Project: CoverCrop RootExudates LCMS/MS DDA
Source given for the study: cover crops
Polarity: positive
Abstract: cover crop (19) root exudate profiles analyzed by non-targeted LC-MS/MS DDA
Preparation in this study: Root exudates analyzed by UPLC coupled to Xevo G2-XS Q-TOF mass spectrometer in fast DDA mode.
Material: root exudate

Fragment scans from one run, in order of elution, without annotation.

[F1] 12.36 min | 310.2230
strong (>30%): 172.1150 196.1169 252.1692 310.2258
medium (5-30%): 72.0815 93.0655 117.0386 117.0580 147.0408 150.1015 158.1566 162.0801 178.9292 183.1751 185.1186 185.1325 200.1113 213.0501 224.1338 227.0588 239.1018 248.1097 251.0928 266.1804 268.1473 280.0279 280.1498 295.2180

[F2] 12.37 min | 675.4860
strong (>30%): 110.1010 118.0911 148.1236 177.1138 186.1357 237.1659 241.0488 274.2264 314.1117 327.1036 334.1563 387.2440 397.3343 405.2106 412.2893 429.1853 448.0057 457.2615 486.2836 507.2453 515.2874 531.3402 544.4993 559.3638 606.8984 617.4578 657.4316 671.6307

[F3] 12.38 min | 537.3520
strong (>30%): 147.1264 180.1301 180.9055 263.1946 266.2522 299.1750 345.1162 396.2672 404.1984 442.3979 452.3680 454.8414 479.3809 497.3091 501.3779 507.4345
medium (5-30%): 119.1004 204.0981 226.9580 256.0978 273.1303 310.2859 326.8270 357.1569 365.3249 392.1388 412.3734 428.7319

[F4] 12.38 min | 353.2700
strong (>30%): 109.1056 145.1100 160.1268 170.9931 279.1428 297.2502 312.3221 313.3410
medium (5-30%): 135.0368 150.0694 150.0915 162.9818 171.1001 177.1692 186.1183 211.1518 218.9775 230.9784 234.1416 257.2059 261.2580 265.1518 293.1800 295.1240 299.1982 312.3098 335.2867 336.1771

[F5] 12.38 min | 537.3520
strong (>30%): 89.0542 130.0591 155.9605 161.1384 189.0974 255.1159 275.1890 320.8195 334.7689 347.1857 349.0923 354.2849 355.2447 366.2771 384.1983 393.2444 408.2697 409.0774 414.8082 456.9215 459.3460 461.2705 477.3078 496.3113 497.3707
medium (5-30%): 215.0999 281.0576 281.2875

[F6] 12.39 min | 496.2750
strong (>30%): 160.0762
medium (5-30%): 145.0517 145.0676 190.1663 450.4630
weak (<5%): 133.0869 161.0767 267.9181

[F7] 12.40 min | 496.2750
strong (>30%): 160.0788
medium (5-30%): 117.0533 145.0493 145.0592 190.1610 190.1689
weak (<5%): 89.0590 117.0600 283.2657

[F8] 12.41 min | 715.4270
strong (>30%): 117.0984 133.0834 160.0827 161.0762 218.0042 233.0850 233.1864 301.1982 383.1903 425.2873 427.2228 432.2519 449.3988 459.1738 465.2171 495.2085 521.2662 526.2476 527.3174 563.1945 641.2485 648.3189 697.4792
medium (5-30%): 118.0996 169.2064 358.0983 398.9355 557.3733

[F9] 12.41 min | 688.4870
strong (>30%): 227.1295 397.2281 415.2347 483.3770 653.4756 654.4665
medium (5-30%): 171.0974 199.1006 219.1278 223.8941 228.1300 228.1473 265.1652 301.0895 320.1473 339.1827 385.1274 397.2044 398.2311 416.2390 465.3694 472.3516 483.3544 484.3641 484.3795 571.1791 626.1793
weak (<5%): 433.1874

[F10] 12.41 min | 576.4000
strong (>30%): 113.0996 165.1702 183.0775 222.1052 250.1493 305.0735 322.2431 362.0821 370.1396 387.2087 447.3172 492.0834 535.2596 536.3471 541.3830
medium (5-30%): 271.1127 287.0854 301.2075 322.2011 335.2250 349.2117 378.9182 391.3084 415.1242 431.1913 433.2832 513.3726 536.2030

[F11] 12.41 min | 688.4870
strong (>30%): 227.1284 397.2167 397.2312 415.2311 483.3704 653.4680 654.4775
medium (5-30%): 160.0768 171.0997 191.1382 227.1373 256.1878 277.1469 373.2480 380.1897 398.2254 453.1634 459.1982 479.3108 530.7672 557.1259 573.3410 610.3060 627.2835 654.3612 660.3942 661.4009 665.3838

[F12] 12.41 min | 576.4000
strong (>30%): 576.3987
medium (5-30%): 138.1306 139.0849 151.0789 157.1271 160.0793 202.0581 238.1154 248.1630 266.1879 267.1603 288.8603 314.0610 318.7959 333.2093 342.2306 347.1813 368.3892 377.4554 428.2872 475.3763 494.9279 512.3120 517.3397 532.2803 535.3056 535.4169 549.2817

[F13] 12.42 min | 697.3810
strong (>30%): 311.2992 312.2984 577.3589 637.3624 637.3906
medium (5-30%): 232.1534 312.3124 390.4445 433.2739 479.2992 533.3504 578.3795 637.3341 638.3580 638.3854 679.6277
weak (<5%): 117.0977 185.1381 329.2010

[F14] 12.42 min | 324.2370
strong (>30%): 96.0854 105.0662 147.1235 171.1143 193.0933 215.8944 236.0884 240.1338 252.1351 267.1642 268.2087 269.1085 270.1030 278.0888 282.1134 283.2622 283.2725 284.2583 284.2773 285.0902 288.1732 292.2100 294.2340 297.2565 307.1523 307.1946 309.1646

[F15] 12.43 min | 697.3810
strong (>30%): 311.2948 311.3094 312.3002 577.3512 637.3785
medium (5-30%): 281.1865 283.2643 313.2980 321.2221 446.2827 473.3364 510.8314 518.3340 526.7421 533.3908 541.2686 550.3003 577.3774 578.3513 635.2945 638.3590 638.3833 638.3997 668.2927 683.1619
weak (<5%): 321.1969 502.2151 541.9559

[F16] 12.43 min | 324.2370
strong (>30%): 107.0887 119.0896 154.9836 173.1015 174.8732 184.1217 184.9857 192.0795 193.0498 199.1416 207.0707 210.1247 235.1543 240.1731 242.1518 252.1802 261.0875 281.0134 281.2310 282.1116 282.1760 283.1289 283.2615 283.2787 284.2745 284.3017 308.1561
medium (5-30%): 108.9632

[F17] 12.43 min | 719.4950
strong (>30%): 115.0968 615.3021 657.6254
medium (5-30%): 123.0883 210.1104 214.1826 236.1518 257.1690 317.1783 335.4147 369.1851 407.3242 422.1444 448.1310 450.2703 492.9445 527.1923 554.3154 572.2639 590.3782 597.2951 603.1567 652.3513 658.2350 673.4336 688.0406 690.4238 705.8992

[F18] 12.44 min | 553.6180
strong (>30%): 123.1131 149.1302 163.0672 210.1532 221.1419 223.1781 253.1578 257.1537 259.0579 259.1746 269.0447 301.3394 310.1496 315.3016 324.2852 327.1862 339.1412 351.2030 368.3026 393.1335 427.3189 443.2587 449.3517 451.3577 519.3904 536.4460 536.4807 537.1367

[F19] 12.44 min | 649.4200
strong (>30%): 95.0884 131.1057 160.0774 160.1148 163.1459 205.1219 236.1927 265.1659 313.2372 319.1900 341.3448 363.1837 394.0914 395.9442 442.3526 454.3211 467.2448 490.2522 523.2753 524.7954 526.3258 530.0994 531.2602 562.8705 570.4044 587.2276 600.4596 633.3900

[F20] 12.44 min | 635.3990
strong (>30%): 117.0954 133.0931 190.0160 217.0134 227.1642 239.1527 284.0987 287.0766 373.1778 393.2180 393.6758 401.0917 422.2987 425.1454 446.2174 447.3770 465.2136 554.9766 562.3729 563.2682 600.2106 608.3679 630.0621
medium (5-30%): 193.0462 209.1959 250.9037 355.2641 617.3409

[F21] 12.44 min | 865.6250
strong (>30%): 865.6257
medium (5-30%): 212.1166 236.1667 491.2560 561.3986 565.1348 612.9963 679.7379 736.5077 806.4930
weak (<5%): 159.1426 174.0287 436.3282 453.1023 460.0535 531.3414 613.2404 645.8177 659.1797 662.8337 665.9030 675.1977 695.1149 740.5145 779.7545 803.3215 804.3276 838.5007

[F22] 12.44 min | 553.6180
strong (>30%): 83.0497 182.9614 199.1641 206.9092 221.1333 289.1762 290.2391 293.2135 299.3424 416.2622 459.8303 481.2028 513.1744 543.2328
medium (5-30%): 69.0676 74.0957 115.0566 118.0945 185.1279 308.9411 317.2797 442.2385 443.3546 468.0862 481.3784 482.3835 517.3835 537.1380

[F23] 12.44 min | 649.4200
strong (>30%): 649.4294
medium (5-30%): 133.0913 151.1126 189.9357 225.0127 265.0894 268.1629 269.8699 283.0300 289.1648 302.7102 314.0959 344.1010 368.3115 373.1674 389.1678 402.2570 410.2666 433.2286 487.2989 519.3607 544.4402 565.2023 581.3433 613.9222 622.7966 628.3786 630.3873

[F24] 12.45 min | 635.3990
strong (>30%): 143.1025 157.1163 179.1256 206.1205 207.1400 290.1000 373.2458 389.2805 435.2124 436.3009 450.2786 472.9576 506.4023 523.2684 533.0776 541.2073 551.3914 595.2998 607.3600 618.3497 618.4368 619.2956
medium (5-30%): 112.0928 413.1776 462.1901 608.4871 614.5836 619.4644

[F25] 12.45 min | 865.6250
strong (>30%): 865.6136
medium (5-30%): 227.1251 443.3095 467.3134 483.2881 589.4119 689.2492 794.2720 804.3466 805.3234 835.4276 842.7447 847.5609 850.8691 851.4357
weak (<5%): 62.9312 237.1490 274.1654 282.1632 349.2575 402.1852 415.2792 567.2148 693.4368 791.4984 803.4522 836.4211 848.9817

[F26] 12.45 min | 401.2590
strong (>30%): 142.9674 161.0299 175.1115 176.0652 182.1043 192.1405 203.0875 209.0119 231.1226 233.1093 242.0971 245.1477 255.2138 257.1373 267.1229 273.1749 278.2094 281.2323 299.1762 305.1888 307.1826 312.2964 338.9807 351.3096 355.1252 361.2616 361.3181 393.7313

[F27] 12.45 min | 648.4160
strong (>30%): 648.4203
medium (5-30%): 101.1081 140.0244 160.1441 173.1576 186.1231 253.1611 280.1790 299.1251 307.1017 335.2281 404.2668 416.3375 428.1313 430.2654 452.2678 461.3122 483.3020 508.4073 532.8480 534.3220 537.3564 558.2901 561.4866 603.4333 612.9039 632.8710

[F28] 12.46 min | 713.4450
strong (>30%): 713.4542
medium (5-30%): 137.0368 160.0726 174.1241 177.1174 206.9936 225.8943 229.1297 257.2500 267.1754 356.1686 390.1366 409.2261 458.1990 458.3186 497.3012 499.7502 507.3914 545.3131 619.4676 656.4772 668.3712 671.3811 678.2919 679.8964
weak (<5%): 247.0893 461.2779 536.2172

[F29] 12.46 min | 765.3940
strong (>30%): 765.4012
medium (5-30%): 323.2543 331.1951 366.1427 376.9003 435.4348 598.3656 645.4156 655.4403 704.3093 737.0131 737.5106
weak (<5%): 160.0720 171.0546 365.1580 371.1552 379.2212 400.2605 415.7881 426.7819 446.2393 523.5859 565.2524 565.7795 611.4291 656.3619 676.8981 695.2525

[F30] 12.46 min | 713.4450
strong (>30%): 713.4502
medium (5-30%): 115.0759 126.0953 131.0684 160.0779 197.1019 217.0464 231.2191 233.1800 304.9359 354.2384 361.0315 374.3106 376.3121 424.1023 472.1843 541.1293 563.7772 574.3969 587.3562 617.4222 680.8025
weak (<5%): 301.0650 327.2120 349.0436 493.1830 539.8239 581.8005
